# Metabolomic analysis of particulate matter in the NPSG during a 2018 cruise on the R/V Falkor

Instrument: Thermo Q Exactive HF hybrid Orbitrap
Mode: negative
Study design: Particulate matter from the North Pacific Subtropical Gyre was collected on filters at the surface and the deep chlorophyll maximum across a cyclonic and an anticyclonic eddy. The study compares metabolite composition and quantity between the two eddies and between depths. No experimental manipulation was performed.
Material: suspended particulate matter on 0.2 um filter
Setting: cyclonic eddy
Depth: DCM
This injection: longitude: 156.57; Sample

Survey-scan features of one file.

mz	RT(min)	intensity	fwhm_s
188.939	3.46	1.0e5	14
433.245	3.46	9.1e4	5
61.009	3.48	1.6e5	24
349.187	3.48	1.5e5	51
231.124	3.48	1.0e5	14
84.008	3.49	1.7e5	51
329.161	3.49	1.6e5	68
319.140	3.49	1.4e5	40
89.023	3.51	1.1e5	5
260.123	3.52	1.3e5	13
93.008	3.54	9.4e4	7
157.015	3.54	8.9e4	9
426.839	3.54	8.2e4	11
99.044	3.55	3.0e5	92
227.129	3.55	1.8e5	24
119.034	3.55	1.5e5	16
199.097	3.55	1.3e5	65
186.006	3.57	5.2e5	15
117.091	3.57	1.0e5	8
61.004	3.58	2.8e5	14
293.161	3.58	1.0e5	5
121.051	3.60	3.6e5	15
107.043	3.60	2.4e5	7
311.169	3.60	1.5e5	41
111.055	3.60	1.4e5	11
110.975	3.62	2.7e5	5
245.140	3.62	1.6e5	16
431.229	3.62	8.4e4	5
65.997	3.63	2.5e5	6
117.055	3.63	1.2e5	59
283.119	3.63	1.1e5	22
313.130	3.63	8.8e4	9
132.056	3.65	6.7e5	10
60.870	3.65	5.9e5	11
146.072	3.65	1.6e5	9
249.098	3.65	1.2e5	6
60.967	3.66	6.5e5	5
110.975	3.66	4.1e5	13
562.875	3.66	1.3e5	15
215.165	3.66	1.1e5	7
105.045	3.68	3.3e5	8
110.035	3.68	2.1e5	7
138.066	3.68	2.1e5	6
163.062	3.68	1.8e5	9
186.078	3.68	1.5e5	17
107.024	3.68	1.4e5	18
124.998	3.68	1.4e5	28
147.066	3.68	1.3e5	16
206.075	3.68	1.2e5	11
74.024	3.68	1.0e5	7
274.138	3.68	9.3e4	7
171.067	3.69	2.6e5	9
136.051	3.69	1.9e5	18
449.240	3.71	1.1e5	16
235.082	3.72	1.8e5	96
89.023	3.72	1.2e5	15
118.040	3.75	3.3e5	5
80.011	3.77	2.2e5	15
165.019	3.77	1.6e5	45
185.045	3.77	1.1e5	9
101.023	3.78	1.5e5	51
243.160	3.78	8.2e4	8
303.109	3.78	7.1e4	13
227.357	3.80	1.8e5	10
405.214	3.80	1.4e5	56
365.182	3.80	1.2e5	21
299.150	3.80	1.2e5	22
239.140	3.80	1.1e5	10
188.939	3.80	9.0e4	7
105.935	3.80	8.4e4	26
61.017	3.81	2.7e5	16
125.899	3.81	1.0e5	23
60.870	3.83	5.8e5	7
290.133	3.83	1.3e5	42
134.046	3.84	1.9e5	12
213.113	3.84	9.8e4	5
284.268	3.86	2.9e5	139
231.124	3.86	1.1e5	13
246.930	3.86	1.0e5	10
137.940	3.86	9.8e4	8
336.328	3.87	1.9e5	22
331.140	3.87	1.8e5	15
359.172	3.89	1.5e5	6
215.165	3.89	1.4e5	13
333.156	3.90	5.1e5	121
189.113	3.90	1.5e5	15
185.118	3.90	9.6e4	7
92.024	3.92	2.9e5	8
65.013	3.92	2.4e5	11
61.010	3.92	1.9e5	30
82.953	3.92	1.7e5	15
100.039	3.93	1.2e5	45
60.979	3.95	1.8e5	9
261.098	3.95	1.5e5	53
227.202	3.95	1.1e5	21
311.169	3.97	1.1e5	10
389.218	3.97	9.6e4	9
123.044	3.98	1.1e5	8
205.108	3.98	9.8e4	26
293.161	3.98	8.7e4	6
61.998	4.00	1.9e5	7
128.034	4.00	1.4e5	15
275.151	4.01	1.9e5	50
188.939	4.01	1.4e5	8
261.135	4.01	1.4e5	101
227.355	4.01	1.4e5	5
361.188	4.01	8.3e4	6
239.140	4.03	1.3e5	10
301.166	4.03	1.2e5	6
203.056	4.03	1.0e5	12
228.932	4.04	1.5e5	29
293.125	4.04	1.3e5	5
359.172	4.04	1.3e5	7
169.086	4.04	1.0e5	9
83.049	4.06	1.2e5	48
91.029	4.07	6.7e5	4
82.040	4.07	5.7e5	4
92.024	4.07	5.4e5	4
163.062	4.07	3.4e5	14
134.035	4.07	3.2e5	7
186.078	4.07	2.5e5	14
107.024	4.07	2.3e5	5
111.055	4.07	2.3e5	11
319.140	4.07	1.2e5	5
134.960	4.07	8.9e4	11
215.074	4.07	8.6e4	11
60.869	4.09	5.0e5	7
167.071	4.09	9.3e4	6
299.150	4.12	1.4e5	31
89.023	4.12	1.4e5	16
321.156	4.12	1.2e5	8
135.970	4.13	4.8e5	250
105.959	4.13	3.9e5	277
111.019	4.13	1.3e5	11
179.087	4.15	4.1e5	20
80.916	4.15	1.6e5	71
287.151	4.15	8.6e4	6
82.029	4.16	3.9e5	13
68.013	4.16	3.5e5	13
136.051	4.16	3.3e5	11
124.051	4.16	2.3e5	12
110.035	4.16	2.0e5	21
103.039	4.16	1.6e5	7
191.092	4.16	1.3e5	42
125.035	4.16	1.3e5	6
155.071	4.18	2.3e5	76
137.940	4.18	1.1e5	10
161.045	4.18	8.4e4	7
121.051	4.19	3.3e5	7
133.051	4.19	2.7e5	7
144.056	4.19	1.4e5	7
96.056	4.19	9.6e4	8
120.056	4.21	4.2e5	17
118.040	4.21	3.1e5	16
171.067	4.21	2.9e5	10
95.024	4.21	1.9e5	14
61.009	4.21	1.8e5	35
60.974	4.21	1.7e5	16
225.113	4.21	1.1e5	14
199.097	4.22	1.6e5	22
227.092	4.24	1.5e5	67
199.061	4.24	1.0e5	13
260.122	4.25	1.5e5	21
373.187	4.25	1.4e5	17
101.035	4.27	1.5e5	143
61.002	4.29	5.2e5	6
146.071	4.29	1.8e5	22
114.019	4.29	1.6e5	27
291.110	4.29	1.1e5	11
407.193	4.29	1.1e5	7
60.979	4.30	1.9e5	23
331.140	4.30	1.4e5	28
389.182	4.30	1.2e5	45
60.869	4.32	4.8e5	4
229.144	4.32	1.6e5	42
205.108	4.32	1.2e5	7
349.188	4.32	9.4e4	12
154.947	4.33	3.1e5	54
359.171	4.33	1.0e5	9
246.930	4.33	8.9e4	10
200.173	4.35	1.1e5	25
122.060	4.35	8.2e4	14
172.957	4.36	5.8e5	239
199.134	4.36	1.5e5	15
122.035	4.36	1.1e5	10
247.083	4.36	1.0e5	22
166.050	4.38	1.2e5	7
311.169	4.38	1.1e5	8
293.161	4.38	1.0e5	13
137.940	4.38	9.7e4	13
249.098	4.40	1.5e5	58
96.984	4.40	9.7e4	7
275.114	4.41	3.6e5	37
405.213	4.41	2.0e5	9
169.086	4.41	1.1e5	9
199.097	4.41	1.1e5	16
60.974	4.43	1.8e5	26
361.187	4.43	1.2e5	12
213.113	4.43	8.0e4	11
72.992	4.44	2.1e5	40
61.004	4.46	2.5e5	20
363.167	4.46	2.4e5	11
165.019	4.46	1.8e5	5
215.165	4.46	1.7e5	31
78.918	4.46	1.2e5	11
61.027	4.47	3.2e5	67
319.140	4.47	1.6e5	28
293.125	4.47	1.2e5	22
119.034	4.47	1.1e5	25
139.076	4.47	1.0e5	10
285.135	4.49	1.9e5	28
305.161	4.49	9.2e4	8
111.044	4.50	1.4e5	18
128.034	4.50	1.2e5	30
203.056	4.50	1.2e5	7
329.161	4.50	1.1e5	7
60.870	4.54	5.9e5	16
120.056	4.54	5.5e5	7
118.040	4.54	3.0e5	8
213.149	4.55	4.5e5	276
76.990	4.55	1.0e5	7
80.011	4.58	1.3e5	35
117.055	4.58	1.2e5	42
82.040	4.60	6.5e5	4
65.013	4.60	6.3e5	5
92.024	4.60	5.5e5	6
105.045	4.60	5.2e5	7
81.045	4.60	5.1e5	6
82.029	4.60	5.0e5	6
68.013	4.60	4.7e5	11
65.997	4.60	4.5e5	7
148.051	4.60	4.1e5	7
136.051	4.60	4.0e5	9
138.066	4.60	4.0e5	6
133.051	4.60	3.3e5	10
150.066	4.60	3.3e5	15
107.024	4.60	3.1e5	7
110.035	4.60	2.6e5	14
95.024	4.60	2.4e5	9
124.051	4.60	2.2e5	12
111.019	4.60	2.1e5	25
122.035	4.60	2.0e5	8
125.035	4.60	1.5e5	15
162.959	4.60	1.2e5	63
75.008	4.61	1.8e5	37
199.134	4.61	9.1e4	13
345.156	4.61	8.8e4	5
113.060	4.63	2.7e5	28
166.050	4.63	1.2e5	6
99.019	4.64	1.7e5	20
124.998	4.64	1.2e5	5
84.008	4.66	1.4e5	120
283.119	4.66	1.3e5	8
146.965	4.69	5.2e5	13
61.027	4.69	2.6e5	17
60.957	4.72	2.9e5	28
157.086	4.72	1.4e5	23
138.019	4.75	7.3e4	9
235.954	4.76	1.3e5	25
151.039	4.76	1.2e5	9
111.044	4.76	9.6e4	13
60.869	4.78	4.6e5	5
60.974	4.78	1.3e5	11
345.156	4.78	1.1e5	29
80.916	4.78	1.1e5	12
171.138	4.80	2.1e5	38
61.010	4.80	1.8e5	18
146.071	4.80	1.4e5	7
205.160	4.80	1.1e5	7
227.353	4.81	1.8e5	6
317.124	4.81	8.2e4	7
61.027	4.84	2.9e5	47
61.004	4.84	1.6e5	13
243.087	4.84	9.5e4	7
255.088	4.84	7.6e4	8
277.166	4.86	1.1e5	11
215.838	4.86	9.9e4	9
185.154	4.87	2.3e5	30
103.039	4.87	1.3e5	39
135.030	4.87	1.2e5	6
78.918	4.90	9.6e4	6
127.076	4.92	1.2e5	11
225.113	4.92	9.5e4	8
215.165	4.93	1.3e5	39
249.098	4.93	1.2e5	22
122.035	4.93	1.2e5	4
72.992	4.93	1.1e5	6
166.050	4.93	1.0e5	9
228.932	4.93	8.7e4	6
133.051	4.95	2.0e5	7
189.113	4.96	9.7e4	7
60.870	4.98	4.9e5	12
130.040	4.98	3.6e5	12
285.135	4.98	1.2e5	30
76.990	4.98	1.1e5	16
405.213	4.98	9.5e4	12
61.008	4.99	1.9e5	16
227.350	5.01	2.1e5	67
171.067	5.02	4.4e5	9
349.188	5.02	1.0e5	17
261.098	5.04	1.2e5	22
61.001	5.05	5.5e5	9
92.024	5.05	4.9e5	4
111.055	5.05	3.5e5	6
131.035	5.05	3.5e5	8
163.062	5.05	3.2e5	7
107.024	5.05	2.7e5	14
198.078	5.05	1.8e5	6
90.009	5.05	1.8e5	12
121.040	5.05	1.8e5	7
172.062	5.05	1.7e5	13
80.916	5.05	1.1e5	16
144.056	5.05	9.7e4	11
82.040	5.07	4.6e5	4
150.066	5.07	3.1e5	5
136.051	5.07	3.1e5	5
257.140	5.07	1.8e5	41
205.159	5.07	1.4e5	23
72.992	5.07	1.3e5	16
359.172	5.07	1.3e5	70
60.967	5.08	5.2e5	13
363.167	5.08	1.7e5	60
117.055	5.08	1.5e5	11
231.124	5.08	1.4e5	22
311.169	5.08	1.2e5	20
61.036	5.10	2.1e5	24
60.974	5.10	1.6e5	32
389.182	5.10	1.4e5	16
293.124	5.10	1.1e5	5
111.019	5.10	8.6e4	11
373.187	5.12	2.2e5	65
239.140	5.12	1.2e5	15
169.086	5.13	1.6e5	14
260.122	5.13	1.2e5	32
319.140	5.13	1.2e5	5
150.055	5.13	1.1e5	7
83.049	5.15	1.5e5	86
130.086	5.15	1.2e5	19
122.967	5.15	1.1e5	17
336.328	5.16	1.6e5	71
301.166	5.16	1.5e5	4
261.135	5.16	1.3e5	24
200.173	5.16	1.2e5	32
243.160	5.18	9.9e4	6
227.352	5.19	1.9e5	19
217.072	5.19	1.5e5	26
119.034	5.19	9.7e4	5
60.870	5.21	4.5e5	12
68.013	5.21	4.1e5	9
110.035	5.21	2.5e5	21
99.019	5.21	2.0e5	25
100.039	5.21	1.6e5	5
290.133	5.21	1.1e5	14
114.935	5.22	5.5e5	4
331.140	5.22	1.3e5	26
351.166	5.22	7.5e4	6
293.161	5.24	1.6e5	19
365.182	5.25	1.2e5	13
199.134	5.25	1.0e5	11
61.009	5.28	1.7e5	23
111.019	5.28	1.4e5	10
97.040	5.28	1.3e5	6
246.930	5.28	1.2e5	5
117.055	5.28	1.1e5	9
60.967	5.30	5.3e5	7
60.974	5.30	1.6e5	19
111.044	5.30	1.5e5	35
61.004	5.31	1.9e5	6
61.005	5.31	1.6e5	25
243.088	5.31	1.6e5	21
199.097	5.31	1.4e5	40
247.082	5.31	1.3e5	8
60.869	5.33	5.0e5	6
122.035	5.33	2.5e5	16
198.078	5.33	2.1e5	10
93.008	5.33	1.8e5	14
144.056	5.33	1.7e5	13
114.019	5.33	1.6e5	6
407.194	5.33	7.2e4	8
157.086	5.34	1.3e5	5
162.959	5.34	1.1e5	9
76.990	5.34	1.1e5	12
433.246	5.34	9.3e4	10
60.979	5.36	1.8e5	15
193.072	5.36	9.7e4	5
227.202	5.37	1.5e5	53
122.967	5.37	1.3e5	19
85.998	5.37	9.3e4	10
61.017	5.39	6.0e5	11
225.113	5.39	1.2e5	5
239.140	5.39	1.0e5	6
255.088	5.39	8.1e4	5
60.869	5.40	5.8e5	7
293.125	5.40	1.4e5	20
189.113	5.40	1.3e5	23
115.033	5.42	6.8e4	5
277.166	5.43	1.7e5	97
205.108	5.43	1.3e5	20
345.156	5.43	1.3e5	11
114.935	5.45	5.5e5	50
